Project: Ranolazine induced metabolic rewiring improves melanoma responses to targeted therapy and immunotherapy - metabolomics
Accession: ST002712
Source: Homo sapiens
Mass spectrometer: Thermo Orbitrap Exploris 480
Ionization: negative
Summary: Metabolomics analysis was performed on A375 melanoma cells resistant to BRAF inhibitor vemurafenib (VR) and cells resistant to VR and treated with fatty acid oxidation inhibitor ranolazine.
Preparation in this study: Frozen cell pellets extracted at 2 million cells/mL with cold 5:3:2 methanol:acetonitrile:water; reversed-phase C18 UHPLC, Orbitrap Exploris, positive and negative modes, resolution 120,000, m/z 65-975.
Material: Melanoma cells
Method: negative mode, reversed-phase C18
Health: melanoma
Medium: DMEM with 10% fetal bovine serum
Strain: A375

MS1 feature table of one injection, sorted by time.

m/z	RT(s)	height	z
145.051	121	3.2e5	-
297.120	121	2.9e5	-
447.170	121	2.9e5	-
409.236	121	2.8e5	-
311.187	121	2.7e5	-
705.295	121	2.7e5	-
215.092	121	2.6e5	-
421.262	121	6.0e5	-
443.196	121	5.1e5	-
641.406	121	4.8e5	-
366.163	121	4.5e5	-
455.268	121	4.2e5	-
177.092	121	4.0e5	-
145.963	121	3.1e5	-
219.088	121	2.8e5	-
775.539	121	2.7e5	-
311.117	121	2.5e5	-
375.257	121	2.4e5	-
327.218	121	2.3e5	-
284.268	121	2.3e5	-
101.036	121	2.2e5	-
211.127	121	1.8e5	-
211.134	121	1.7e5	-
435.242	121	1.6e5	-
524.299	121	8.0e5	-
383.175	121	6.1e5	-
129.056	121	4.6e5	-
661.324	121	2.7e5	-
128.010	121	2.7e5	-
269.176	121	2.4e5	-
443.142	121	7.5e5	-
904.466	121	4.2e5	-
470.243	121	3.7e5	-
903.463	122	4.5e5	-
353.216	122	4.0e5	-
371.138	122	2.6e5	-
74.025	122	1.6e5	-
257.176	122	8.0e5	-
321.211	122	7.8e5	-
357.123	122	5.9e5	-
425.258	122	5.3e5	-
421.148	122	4.7e5	-
270.207	122	3.7e5	-
102.957	122	1.9e5	-
390.269	122	4.8e5	-
351.221	122	2.9e5	-
287.186	122	1.6e5	-
285.171	123	2.9e5	-
357.134	123	2.8e5	1
457.246	123	1.3e5	-
284.223	123	8.6e4	-
171.048	123	6.8e4	-
87.045	123	6.7e4	-
482.254	123	4.4e5	2
401.302	123	4.0e5	1
489.278	123	3.4e5	1
815.506	123	3.3e5	-
345.228	123	1.5e5	-
373.241	123	1.0e5	-
183.103	123	7.8e4	-
448.241	123	7.5e4	-
215.051	123	7.7e5	1
387.286	123	2.5e5	1
395.247	123	1.9e5	-
166.051	123	1.5e5	-
365.088	123	1.5e5	-
351.072	123	1.3e5	-
359.207	123	8.9e4	-
462.257	123	8.5e4	-
98.025	123	8.0e4	-
341.091	123	5.8e4	-
422.266	123	5.4e4	-
439.273	123	1.4e5	-
917.478	123	1.3e5	2
470.756	123	6.6e4	-
365.237	123	5.9e4	-
944.502	124	1.8e5	-
311.083	124	1.5e5	-
571.313	124	1.5e5	-
296.187	124	1.2e5	-
195.139	124	8.2e4	-
719.890	124	7.0e4	-
736.892	124	2.9e5	2
361.223	124	1.8e5	1
375.239	124	1.7e5	-
429.080	124	1.2e5	-
155.108	124	1.0e5	-
179.071	124	8.0e4	-
595.319	124	7.2e4	-
355.212	124	6.3e4	-
421.244	124	5.8e4	-
229.181	124	3.5e5	-
728.894	124	2.6e5	2
463.265	124	1.7e5	2
185.118	124	1.4e5	-
291.160	124	1.4e5	-
229.145	124	1.0e5	-
289.087	124	9.1e4	-
373.223	124	7.7e4	-
471.764	124	5.9e4	-
